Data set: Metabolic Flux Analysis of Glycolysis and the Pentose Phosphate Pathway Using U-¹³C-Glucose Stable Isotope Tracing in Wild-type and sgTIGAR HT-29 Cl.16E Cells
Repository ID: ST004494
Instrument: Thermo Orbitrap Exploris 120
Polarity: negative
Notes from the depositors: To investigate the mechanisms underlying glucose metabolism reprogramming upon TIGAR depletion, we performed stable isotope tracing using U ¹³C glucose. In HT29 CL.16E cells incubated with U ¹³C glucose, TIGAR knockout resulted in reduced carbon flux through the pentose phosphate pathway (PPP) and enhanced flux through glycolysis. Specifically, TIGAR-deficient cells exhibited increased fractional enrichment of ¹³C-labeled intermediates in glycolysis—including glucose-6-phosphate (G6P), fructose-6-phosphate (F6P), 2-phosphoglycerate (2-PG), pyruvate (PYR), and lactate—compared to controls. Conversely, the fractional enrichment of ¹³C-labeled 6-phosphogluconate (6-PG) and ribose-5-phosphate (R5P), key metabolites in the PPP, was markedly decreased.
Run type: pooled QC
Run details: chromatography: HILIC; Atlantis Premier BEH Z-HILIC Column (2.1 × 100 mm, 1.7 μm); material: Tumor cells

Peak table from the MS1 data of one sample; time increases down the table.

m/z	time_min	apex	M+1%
309.058	2.23	2.5e4	-
328.078	2.24	8.6e4	-
232.059	2.24	2.1e4	-
284.030	2.24	2.1e4	-
388.086	2.26	5.5e4	30
299.006	2.27	3.6e4	-
219.978	2.27	2.7e4	-
223.020	2.28	9.6e4	-
305.023	2.28	8.5e4	10
283.029	2.28	4.4e4	-
387.026	2.28	4.0e4	18
290.068	2.28	3.1e4	-
370.079	2.30	4.6e4	-
399.151	2.30	4.3e4	-
328.040	2.30	2.8e4	-
377.156	2.30	2.1e4	-
294.093	2.31	1.3e5	-
244.985	2.31	1.3e5	-
243.160	2.31	7.7e4	-
293.043	2.31	5.1e4	-
333.122	2.31	3.9e4	-
398.266	2.31	3.2e4	-
329.092	2.31	3.1e4	-
330.167	2.31	2.2e4	-
183.041	2.31	2.2e4	-
313.085	2.31	2.0e4	-
364.282	2.32	2.1e5	20
160.007	2.32	1.7e5	6
153.031	2.32	1.4e5	8
293.176	2.32	1.4e5	22
293.208	2.32	4.2e4	-
227.140	2.32	3.2e4	-
296.183	2.32	2.8e4	-
225.150	2.32	2.8e4	-
361.142	2.32	2.1e4	-
252.083	2.32	2.0e4	-
269.139	2.32	8.5e4	-
195.033	2.32	6.8e4	-
231.098	2.32	4.2e4	-
308.044	2.32	2.5e4	-
213.010	2.32	2.2e4	-
368.141	2.32	2.2e4	-
285.134	2.32	2.1e4	-
288.077	2.33	2.4e5	14
343.172	2.33	1.7e5	28
249.136	2.33	1.4e5	8
307.047	2.33	1.2e5	-
377.123	2.33	1.0e5	-
265.148	2.33	9.0e4	13
298.130	2.33	8.8e4	-
317.102	2.33	8.3e4	11
306.049	2.33	8.0e4	-
267.091	2.33	6.2e4	-
156.084	2.33	5.2e4	-
152.002	2.33	3.8e4	-
381.095	2.33	3.0e4	-
198.954	2.33	2.8e4	-
353.200	2.33	2.7e4	-
375.123	2.33	2.7e4	-
174.056	2.33	2.3e4	-
198.074	2.33	2.3e4	-
187.109	2.33	2.0e4	-
253.144	2.34	2.1e5	17
246.028	2.34	1.4e5	6
359.150	2.34	1.3e5	24
228.064	2.34	6.3e4	-
236.105	2.34	5.8e4	11
170.079	2.34	5.0e4	-
354.076	2.34	4.9e4	20
231.135	2.34	4.8e4	-
247.025	2.34	3.9e4	-
287.994	2.34	3.5e4	-
221.141	2.34	3.5e4	-
217.108	2.34	3.0e4	-
291.051	2.34	2.8e4	28
285.084	2.34	2.5e4	-
275.074	2.34	2.4e4	29
277.145	2.34	2.2e4	-
265.037	2.35	4.0e4	-
323.157	2.35	3.7e4	-
202.038	2.35	3.3e4	-
265.075	2.35	2.1e4	-
191.083	2.35	2.1e4	-
290.161	2.36	1.1e5	16
187.061	2.36	5.3e4	-
354.102	2.37	5.4e4	24
376.096	2.37	1.2e5	-
381.124	2.37	2.3e4	-
178.051	2.39	6.7e4	-
252.088	2.39	4.6e4	15
155.046	2.40	5.9e4	-
189.034	2.40	5.8e4	-
225.995	2.40	4.1e4	-
246.981	2.40	2.1e4	-
223.020	2.41	1.4e5	-
154.947	2.41	9.9e4	-
172.958	2.41	7.8e4	-
283.029	2.41	5.8e4	22
172.098	2.41	4.6e4	-
274.012	2.41	3.2e4	-
280.978	2.41	2.6e4	-
263.012	2.41	2.6e4	-
232.925	2.41	2.2e4	-
204.000	2.41	2.2e4	-
305.023	2.42	1.2e5	10
387.026	2.42	6.0e4	11
299.006	2.42	5.0e4	14
219.978	2.42	3.6e4	-
242.078	2.44	9.3e4	9
163.040	2.44	4.9e4	9
263.973	2.44	4.1e4	16
266.028	2.44	3.2e4	-
235.997	2.45	1.2e5	7
318.001	2.45	7.4e4	9
378.022	2.45	3.1e4	-
356.027	2.45	2.7e4	-
293.956	2.45	2.4e4	-
274.024	2.46	6.2e4	17
290.002	2.46	5.7e4	-
250.995	2.46	4.5e4	-
214.935	2.46	4.3e4	-
296.019	2.46	3.1e4	-
308.996	2.46	2.1e4	-
153.995	2.47	4.9e4	-
390.999	2.47	2.8e4	-
319.073	2.47	2.4e4	-
302.988	2.47	2.0e4	-
248.951	2.48	3.2e4	-
369.017	2.48	2.2e4	-
189.971	2.49	1.7e5	-
191.968	2.49	5.7e4	-
381.971	2.49	3.7e4	-
357.926	2.49	2.6e4	-
370.079	2.49	2.5e4	-
321.950	2.49	2.4e4	-
367.091	2.50	8.6e4	18
376.096	2.50	6.4e4	14
201.088	2.50	5.6e4	-
389.072	2.50	4.4e4	-
354.102	2.50	3.4e4	-
224.907	2.50	3.0e4	-
361.073	2.50	2.4e4	-
345.096	2.51	4.9e4	24
301.062	2.51	4.1e4	-
320.024	2.51	3.7e4	-
317.149	2.51	2.9e4	-
275.037	2.51	2.2e4	-
317.138	2.51	2.0e4	-
272.099	2.51	2.1e5	18
288.076	2.51	1.8e5	12
293.176	2.51	1.3e5	17
269.139	2.51	8.7e4	-
294.093	2.51	7.8e4	13
380.045	2.51	6.4e4	15
242.115	2.51	5.4e4	-
287.994	2.51	3.8e4	-
231.135	2.51	3.7e4	-
356.001	2.51	3.1e4	-
227.140	2.51	3.0e4	-
202.038	2.51	2.7e4	-
158.082	2.51	2.5e4	-
299.138	2.52	1.7e5	12
343.172	2.52	1.3e5	24
246.028	2.52	1.1e5	-
236.060	2.52	1.0e5	11
359.150	2.52	9.2e4	16
265.148	2.52	8.8e4	15
157.037	2.52	8.3e4	-
377.123	2.52	6.5e4	-
317.101	2.52	6.2e4	-
196.028	2.52	5.5e4	-
156.084	2.52	5.5e4	-
306.049	2.52	5.2e4	-
354.076	2.52	4.6e4	-
213.010	2.52	4.2e4	-
248.023	2.52	4.1e4	-
254.148	2.52	3.8e4	-
310.113	2.52	3.2e4	-
353.102	2.52	2.4e4	-
277.145	2.52	2.4e4	-
353.200	2.52	2.1e4	-
378.120	2.53	1.6e5	19
194.906	2.53	1.5e5	-
298.129	2.53	7.0e4	-
236.105	2.53	5.3e4	-
170.079	2.53	3.8e4	-
198.954	2.53	2.7e4	-
265.037	2.53	2.5e4	-
319.096	2.53	2.2e4	-
195.906	2.53	2.2e4	-
166.984	2.53	2.2e4	-
192.955	2.53	2.1e4	-
307.047	2.54	7.5e4	-
372.133	2.54	6.6e4	24
228.064	2.54	5.0e4	-
247.025	2.54	3.1e4	-
225.928	2.54	2.8e4	-
383.108	2.54	2.5e4	-
255.124	2.54	2.1e4	-
358.084	2.55	1.9e5	16
204.080	2.55	7.5e4	-
155.010	2.55	5.7e4	-
378.141	2.55	4.9e4	19
195.930	2.55	4.1e4	-
257.139	2.55	3.5e4	-
239.987	2.55	3.3e4	-
178.018	2.55	3.3e4	-
187.061	2.55	3.1e4	-
236.953	2.55	2.4e4	-
286.091	2.55	1.0e5	-
325.107	2.55	8.3e4	23
186.056	2.55	8.2e4	-
215.082	2.55	5.4e4	-
283.022	2.55	3.2e4	-
277.015	2.55	2.3e4	-
157.077	2.55	2.2e4	-
304.034	2.55	2.0e4	-
241.038	2.56	1.1e5	14
231.023	2.56	4.0e4	-
310.042	2.56	3.5e4	-
319.024	2.56	3.0e4	-
370.063	2.56	2.0e4	-
283.078	2.57	9.2e4	11
323.041	2.57	7.0e4	18
220.083	2.57	2.4e4	-
264.086	2.57	2.1e4	-
256.059	2.58	1.9e5	11
158.939	2.59	1.4e5	-
333.003	2.61	3.5e4	-
313.004	2.62	8.2e4	9
291.037	2.63	5.9e4	-
228.024	2.63	5.6e4	-
225.994	2.63	5.0e4	-
397.084	2.63	4.0e4	-
386.154	2.63	2.8e4	-
394.146	2.63	2.3e4	-
388.080	2.63	2.1e4	-
315.081	2.64	1.8e5	13
225.049	2.64	7.4e4	-
318.055	2.64	5.7e4	-
255.060	2.64	5.4e4	-
201.005	2.64	5.1e4	-
234.075	2.64	5.0e4	-
259.074	2.64	4.3e4	-
301.090	2.64	2.9e4	-
165.028	2.64	2.8e4	-
315.069	2.64	2.2e4	-
373.040	2.64	2.1e4	-
347.071	2.64	1.1e5	14
173.057	2.64	8.9e4	-
347.121	2.64	8.4e4	-
159.030	2.64	5.6e4	-
238.095	2.64	3.3e4	-
198.976	2.64	3.2e4	-
340.080	2.64	2.8e4	-
288.998	2.64	2.0e4	-
380.131	2.65	1.0e5	10
350.120	2.65	6.7e4	-
276.943	2.65	2.6e4	-
357.061	2.66	1.4e5	22
153.067	2.66	1.1e5	8
289.131	2.66	8.8e4	16
387.026	2.66	8.1e4	-
162.982	2.66	2.9e4	-
166.055	2.66	2.3e4	-
263.097	2.67	1.7e5	14
386.087	2.67	7.3e4	14
299.006	2.67	5.6e4	-
247.120	2.67	4.5e4	-
191.984	2.67	4.3e4	-
219.978	2.67	4.3e4	-
204.000	2.67	2.6e4	-
156.067	2.67	2.1e4	-
355.118	2.67	2.0e4	-
305.023	2.68	1.6e5	12
283.029	2.68	8.6e4	19
201.013	2.68	3.7e4	-
153.002	2.68	2.7e4	-
285.094	2.68	1.5e5	10
201.088	2.68	1.1e5	10
208.061	2.68	1.1e5	13
223.020	2.69	1.8e5	4
173.984	2.69	4.3e4	-
246.981	2.69	3.1e4	-
263.012	2.69	2.8e4	-
234.005	2.69	2.3e4	-
238.968	2.69	2.1e4	-
236.980	2.70	1.7e5	-
192.959	2.70	2.4e4	-
232.925	2.70	2.1e4	-
287.101	2.71	3.6e4	27
364.087	2.71	3.0e4	-
365.032	2.71	2.6e4	-
176.981	2.71	2.2e4	-
282.084	2.72	1.7e5	12
180.041	2.72	4.0e4	-
229.145	2.75	2.5e4	-
188.036	2.75	2.4e4	-
331.094	2.75	2.3e4	-
245.039	2.75	2.2e4	-
325.003	2.75	2.1e4	-
206.002	2.76	2.3e5	7
272.125	2.76	1.6e5	12
204.088	2.76	1.0e5	9
290.055	2.76	8.2e4	-
394.053	2.76	6.6e4	-
306.034	2.76	6.1e4	-
312.050	2.76	5.7e4	-
150.039	2.76	4.3e4	-
228.031	2.76	3.5e4	-
372.058	2.76	3.3e4	-
263.985	2.76	2.9e4	-
301.084	2.77	6.2e4	11
151.061	2.77	4.6e4	-
317.061	2.77	2.2e4	-
231.006	2.77	2.1e4	-
188.010	2.78	2.5e4	-
194.906	2.79	1.2e5	-
212.054	2.79	8.5e4	9
182.013	2.80	1.7e5	6
195.906	2.80	2.1e4	-
260.057	2.80	1.9e5	7
172.947	2.80	8.0e4	-
169.952	2.80	4.4e4	-
266.990	2.80	3.7e4	-
249.079	2.80	3.2e4	-
173.945	2.80	2.8e4	-
253.018	2.80	2.4e4	-
253.030	2.80	2.1e4	-
211.020	2.80	2.0e4	-
160.038	2.81	6.6e4	-
161.022	2.81	6.5e4	-
365.044	2.81	2.4e4	-
159.042	2.81	2.3e4	-
277.024	2.82	8.9e4	-
270.975	2.82	5.6e4	-
189.055	2.82	3.3e4	-
247.063	2.82	2.0e4	-
165.894	2.83	7.9e4	-
395.055	2.83	7.0e4	-
163.896	2.83	6.9e4	-
388.075	2.83	5.4e4	-
153.958	2.83	2.4e4	-
292.059	2.83	2.1e4	-
192.930	2.83	2.0e4	-
247.014	2.84	1.1e5	-
261.047	2.84	9.0e4	-
192.998	2.84	4.3e4	-
223.037	2.84	3.4e4	-
178.844	2.84	3.0e4	-
346.989	2.84	2.6e4	-
292.036	2.84	2.5e4	-
169.850	2.84	2.3e4	-
240.085	2.84	1.7e5	13
320.011	2.84	1.0e5	-
322.077	2.84	9.2e4	-
322.009	2.84	8.7e4	-
307.035	2.84	7.4e4	-
217.035	2.84	6.7e4	-
243.103	2.84	5.8e4	-
352.099	2.84	5.7e4	-
156.952	2.84	5.1e4	-
153.032	2.84	4.5e4	-
241.973	2.84	4.4e4	-
336.127	2.84	4.3e4	-
361.039	2.84	3.5e4	-
162.982	2.84	2.7e4	-
216.038	2.84	2.6e4	-
178.815	2.84	2.6e4	-
338.062	2.84	2.5e4	-
172.015	2.84	2.5e4	-
219.101	2.85	2.1e5	-
244.100	2.85	2.0e5	-
281.099	2.85	1.7e5	-
190.052	2.85	1.7e5	-
225.093	2.85	1.5e5	11
346.091	2.85	1.4e5	12
322.088	2.85	1.1e5	-
319.055	2.85	1.1e5	-
371.143	2.85	1.0e5	-
217.012	2.85	8.2e4	-
217.888	2.85	6.5e4	-
298.044	2.85	5.3e4	-
218.322	2.85	5.3e4	-
338.103	2.85	5.2e4	-
373.046	2.85	4.3e4	-
235.045	2.85	3.5e4	-
203.074	2.85	3.3e4	-
274.023	2.85	3.1e4	-
172.019	2.85	2.7e4	-
358.020	2.85	2.6e4	-
173.026	2.85	2.5e4	-
176.817	2.85	2.3e4	-
382.110	2.85	2.2e4	-
206.961	2.85	2.1e4	-
313.052	2.86	1.0e5	-
291.057	2.86	9.5e4	-
275.021	2.86	9.4e4	-
244.968	2.86	9.4e4	-
250.976	2.86	6.3e4	-
